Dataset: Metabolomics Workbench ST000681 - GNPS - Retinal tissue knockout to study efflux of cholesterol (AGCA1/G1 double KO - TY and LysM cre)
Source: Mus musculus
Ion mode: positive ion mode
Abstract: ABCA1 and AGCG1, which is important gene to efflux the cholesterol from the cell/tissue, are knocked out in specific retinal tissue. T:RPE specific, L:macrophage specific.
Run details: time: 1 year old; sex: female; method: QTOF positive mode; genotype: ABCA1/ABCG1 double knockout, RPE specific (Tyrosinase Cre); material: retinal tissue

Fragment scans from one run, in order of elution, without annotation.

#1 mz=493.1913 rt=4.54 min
{"mz": [102.128, 147.019, 147.117, 159.080, 165.030, 223.050, 225.067, 241.062, 279.116, 287.023, 305.035, 361.097, 361.196, 417.159, 451.377, 473.220, 473.323, 487.449, 493.190],
 "I": [4, 4, 4, 8, 4, 21, 3, 10, 3, 3, 5, 9, 4, 89, 7, 30, 3, 4, 100]}

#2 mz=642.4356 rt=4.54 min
{"mz": [119.085, 223.051, 241.064, 357.260, 361.098, 417.158, 473.222, 491.335, 493.190, 625.411, 642.435],
 "I": [45, 13, 7, 3, 4, 31, 10, 5, 56, 100, 49]}

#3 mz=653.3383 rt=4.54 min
{"mz": [417.160, 447.169, 473.220, 491.339, 493.191, 625.406, 626.406, 642.440, 643.292, 643.441, 653.338],
 "I": [6, 3, 3, 4, 16, 72, 60, 25, 100, 21, 20]}

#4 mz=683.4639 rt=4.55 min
{"mz": [59.063, 417.159, 447.168, 473.225, 493.189, 623.315, 625.408, 626.408, 642.439, 643.291, 643.439, 653.339, 661.307, 683.463],
 "I": [11, 2, 2, 1, 4, 2, 21, 22, 8, 36, 6, 14, 2, 100]}

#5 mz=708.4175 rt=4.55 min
{"mz": [88.113, 625.407, 626.414, 642.439, 643.285, 643.439, 653.341, 683.463, 708.416],
 "I": [18, 12, 13, 6, 26, 5, 7, 100, 93]}

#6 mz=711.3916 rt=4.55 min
{"mz": [184.071, 625.411, 626.404, 642.440, 643.289, 683.459, 708.418, 708.493],
 "I": [4, 7, 7, 3, 13, 60, 100, 36]}

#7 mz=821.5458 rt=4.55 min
{"mz": [219.173, 350.169, 568.339, 625.408, 626.412, 643.290, 653.342, 683.461, 708.413, 708.496, 711.387, 711.475, 786.504],
 "I": [7, 13, 7, 8, 7, 13, 4, 67, 100, 37, 12, 3, 30]}

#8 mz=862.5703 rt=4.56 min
{"mz": [59.063, 219.174, 350.171, 568.338, 625.412, 626.429, 643.291, 653.330, 683.466, 708.410, 708.496, 711.405, 711.445, 786.507, 804.497, 804.537, 821.529, 862.567],
 "I": [6, 12, 29, 25, 5, 5, 9, 6, 58, 100, 39, 14, 4, 50, 3, 5, 71, 82]}

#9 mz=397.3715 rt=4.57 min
{"mz": [59.062, 60.064, 119.027, 149.023, 150.026, 151.027, 167.032, 168.032, 168.039, 169.034, 169.043, 173.049, 280.161, 281.168, 393.292, 393.333, 393.370],
 "I": [13, 4, 6, 100, 93, 62, 19, 8, 4, 3, 7, 4, 5, 8, 52, 7, 27]}

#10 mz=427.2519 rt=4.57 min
{"mz": [88.113, 149.024, 150.026, 151.029, 167.031, 168.036, 169.035, 197.009, 210.993, 213.002, 214.983, 228.991, 229.005, 247.014, 265.070, 267.276, 279.092, 280.175, 281.068, 281.166, 285.146, 337.286, 337.295, 352.371, 393.232, 393.294, 393.333, 393.366, 397.266, 397.282, 397.323, 397.399, 409.393, 410.269, 410.290, 427.253],
 "I": [13, 62, 54, 32, 12, 11, 5, 10, 6, 7, 14, 6, 12, 6, 3, 8, 5, 5, 11, 6, 3, 5, 3, 4, 10, 57, 8, 23, 21, 6, 12, 3, 3, 8, 7, 100]}

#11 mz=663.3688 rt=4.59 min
{"mz": [223.051, 271.206, 279.114, 335.178, 397.059, 433.153, 453.122, 509.184, 565.243, 621.310, 663.372],
 "I": [15, 5, 10, 6, 4, 4, 20, 47, 24, 100, 8]}

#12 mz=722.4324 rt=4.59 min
{"mz": [102.128, 223.052, 279.115, 335.176, 433.156, 453.123, 509.180, 565.246, 621.309, 663.369, 722.430],
 "I": [24, 3, 4, 3, 3, 9, 28, 13, 78, 10, 100]}

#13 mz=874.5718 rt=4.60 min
{"mz": [453.122, 509.186, 565.243, 621.309, 663.367, 722.429, 874.564],
 "I": [5, 15, 7, 55, 6, 100, 12]}

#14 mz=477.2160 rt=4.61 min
{"mz": [147.116, 159.079, 205.042, 215.142, 223.051, 243.171, 271.206, 279.115, 305.037, 335.175, 361.097, 417.160, 427.254, 445.401],
 "I": [3, 4, 3, 10, 17, 5, 14, 26, 12, 63, 31, 100, 6, 6]}

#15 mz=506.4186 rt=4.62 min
{"mz": [88.112, 193.042, 215.143, 223.052, 243.173, 249.069, 271.203, 271.219, 279.116, 305.037, 305.134, 335.180, 361.099, 361.193, 417.159, 417.257, 445.402, 473.318, 477.225, 477.365, 477.427, 490.341],
 "I": [4, 3, 8, 13, 6, 10, 12, 4, 27, 21, 21, 51, 42, 51, 93, 44, 5, 100, 7, 8, 3, 8]}

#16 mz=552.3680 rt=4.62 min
{"mz": [133.066, 213.161, 215.140, 223.050, 227.195, 241.063, 243.173, 249.065, 271.206, 279.114, 297.126, 305.034, 305.127, 335.174, 361.097, 361.191, 377.097, 385.267, 385.280, 417.161, 417.241, 417.260, 417.284, 427.255, 455.339, 471.809, 473.319, 477.209, 477.232, 477.376, 490.326, 490.373, 506.347, 506.403, 506.459, 552.373],
 "I": [12, 5, 7, 14, 5, 4, 6, 21, 15, 22, 4, 19, 22, 44, 34, 64, 7, 18, 5, 100, 16, 28, 12, 3, 6, 4, 88, 4, 8, 4, 10, 6, 4, 6, 4, 5]}

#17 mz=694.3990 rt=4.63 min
{"mz": [74.098, 417.163, 473.319, 579.533, 659.267, 694.401],
 "I": [16, 6, 7, 33, 100, 86]}

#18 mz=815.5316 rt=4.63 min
{"mz": [219.174, 417.158, 473.315, 579.536, 659.261, 694.400, 694.541, 815.535],
 "I": [4, 4, 4, 36, 78, 100, 6, 7]}

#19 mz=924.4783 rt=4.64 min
{"mz": [240.133, 240.170, 361.275, 385.274, 552.354, 579.532, 621.302, 644.301, 646.297, 647.504, 659.263, 671.518, 675.525, 694.399, 694.541, 695.540, 697.521, 815.533, 825.507, 837.448, 843.492, 843.522, 860.438, 860.548, 860.618, 860.650, 860.703, 924.480],
 "I": [6, 2, 61, 64, 3, 27, 7, 4, 4, 11, 54, 2, 3, 73, 6, 2, 3, 14, 15, 23, 3, 10, 4, 29, 3, 7, 3, 100]}

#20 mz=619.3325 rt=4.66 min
{"mz": [215.142, 223.052, 241.061, 271.206, 279.114, 297.122, 335.178, 397.063, 453.121, 509.187, 565.249],
 "I": [4, 29, 5, 5, 13, 3, 6, 8, 29, 93, 100]}

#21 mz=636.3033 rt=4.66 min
{"mz": [223.052, 271.201, 279.114, 397.062, 453.121, 509.183, 565.246],
 "I": [15, 4, 10, 8, 25, 92, 100]}

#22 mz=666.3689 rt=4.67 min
{"mz": [213.162, 215.142, 223.050, 241.062, 243.174, 271.205, 279.113, 297.124, 321.026, 335.176, 377.091, 397.059, 433.153, 453.122, 509.185, 565.247, 621.310, 666.368],
 "I": [3, 6, 18, 6, 4, 13, 20, 7, 4, 12, 4, 15, 11, 50, 100, 24, 56, 21]}

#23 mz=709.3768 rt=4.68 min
{"mz": [88.113, 89.116, 580.538, 621.311, 679.365, 695.395, 695.504],
 "I": [51, 12, 5, 7, 38, 9, 100]}

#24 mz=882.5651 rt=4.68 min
{"mz": [386.278, 695.505, 696.508, 697.510, 709.423],
 "I": [3, 28, 42, 100, 6]}

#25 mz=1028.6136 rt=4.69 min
{"mz": [621.312, 638.338, 695.505, 696.509, 697.512, 882.523, 1028.618],
 "I": [21, 12, 11, 18, 100, 13, 3]}

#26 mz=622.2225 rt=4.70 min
{"mz": [215.142, 216.146, 223.051, 224.054, 241.062, 242.198, 271.205, 272.209, 279.114, 280.117, 297.125, 298.128, 335.177, 336.180, 397.060, 398.063, 433.154, 434.158, 453.122, 454.126, 509.184, 510.188, 565.248, 566.250, 620.335],
 "I": [7, 6, 19, 12, 4, 3, 14, 18, 21, 18, 4, 3, 19, 24, 7, 8, 7, 9, 24, 35, 51, 100, 19, 67, 5]}

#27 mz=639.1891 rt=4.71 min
{"mz": [215.142, 216.146, 223.051, 224.054, 271.205, 272.208, 279.114, 280.117, 335.176, 336.180, 397.060, 398.063, 434.158, 453.121, 454.125, 509.183, 510.187, 565.246, 566.249, 620.335, 621.310, 622.311, 623.365, 623.752, 623.956, 624.135, 624.323],
 "I": [5, 4, 9, 6, 10, 11, 12, 10, 15, 17, 4, 5, 4, 15, 18, 31, 53, 22, 63, 5, 18, 100, 8, 8, 7, 8, 6]}

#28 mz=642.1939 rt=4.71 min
{"mz": [223.050, 224.054, 271.204, 272.208, 279.113, 280.117, 335.176, 336.180, 397.059, 398.063, 434.158, 453.122, 454.125, 509.184, 510.188, 511.191, 512.188, 513.194, 566.249, 568.255, 569.255, 622.314, 624.321, 625.322],
 "I": [9, 6, 4, 5, 8, 8, 4, 5, 4, 4, 3, 15, 23, 22, 51, 3, 12, 12, 15, 5, 13, 35, 6, 100]}

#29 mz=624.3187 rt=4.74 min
{"mz": [215.144, 223.051, 224.055, 241.062, 243.172, 271.206, 272.208, 279.115, 280.117, 281.121, 297.127, 321.027, 335.177, 336.179, 337.183, 377.093, 397.058, 433.155, 453.124, 455.127, 456.131, 509.186, 510.188, 511.191, 512.193, 565.248, 567.255, 568.255, 621.310, 624.319],
 "I": [5, 27, 2, 6, 2, 11, 2, 20, 2, 2, 5, 3, 7, 2, 2, 3, 13, 10, 43, 5, 4, 69, 3, 11, 18, 14, 5, 17, 53, 100]}

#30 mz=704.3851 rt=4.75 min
{"mz": [453.121, 455.129, 456.128, 509.184, 511.193, 512.195, 567.257, 568.259, 621.309, 624.320, 644.298],
 "I": [5, 4, 4, 10, 12, 17, 5, 14, 10, 100, 5]}

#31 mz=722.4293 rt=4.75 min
{"mz": [101.107, 102.128, 509.184, 512.195, 565.251, 621.312, 624.321, 644.294, 722.428],
 "I": [1, 17, 3, 1, 2, 35, 8, 1, 100]}

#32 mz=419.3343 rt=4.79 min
{"mz": [57.073, 71.087, 85.103, 127.149, 149.023, 167.034, 275.164, 293.176],
 "I": [7, 19, 12, 11, 100, 6, 25, 14]}

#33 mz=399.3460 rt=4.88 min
{"mz": [57.072, 129.056, 199.075, 255.191, 273.205, 279.090, 284.291, 301.140, 303.307, 304.315, 337.211, 339.174, 339.336, 339.356, 366.200, 366.219, 366.261, 366.375, 382.384],
 "I": [3, 5, 3, 4, 6, 11, 7, 100, 3, 3, 5, 11, 32, 4, 6, 3, 36, 15, 8]}

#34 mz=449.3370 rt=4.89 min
{"mz": [59.063, 301.142, 366.270, 413.267, 449.337],
 "I": [73, 15, 5, 100, 27]}

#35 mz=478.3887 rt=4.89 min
{"mz": [59.062, 88.112, 174.147, 325.310, 413.269, 449.337, 458.420, 478.387],
 "I": [3, 34, 6, 30, 16, 7, 100, 12]}

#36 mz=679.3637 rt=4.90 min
{"mz": [59.063, 509.181, 565.247, 621.312, 626.414, 643.294, 643.442, 677.201, 679.364],
 "I": [12, 2, 3, 11, 3, 26, 1, 1, 100]}

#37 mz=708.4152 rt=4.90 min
{"mz": [88.113, 621.316, 643.289, 679.365, 708.417],
 "I": [19, 3, 10, 100, 88]}

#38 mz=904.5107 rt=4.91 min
{"mz": [207.998, 643.289, 679.365, 695.505, 697.519, 708.416, 717.485, 719.503, 815.471, 817.484, 902.496, 904.512],
 "I": [8, 1, 15, 2, 3, 22, 6, 9, 1, 3, 34, 100]}

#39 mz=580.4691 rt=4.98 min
{"mz": [59.063, 133.065, 301.141, 302.144, 350.341, 413.305, 580.466],
 "I": [7, 8, 100, 20, 24, 37, 38]}

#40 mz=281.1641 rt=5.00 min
{"mz": [121.027, 149.023, 150.026, 151.028, 207.091],
 "I": [3, 100, 30, 36, 4]}
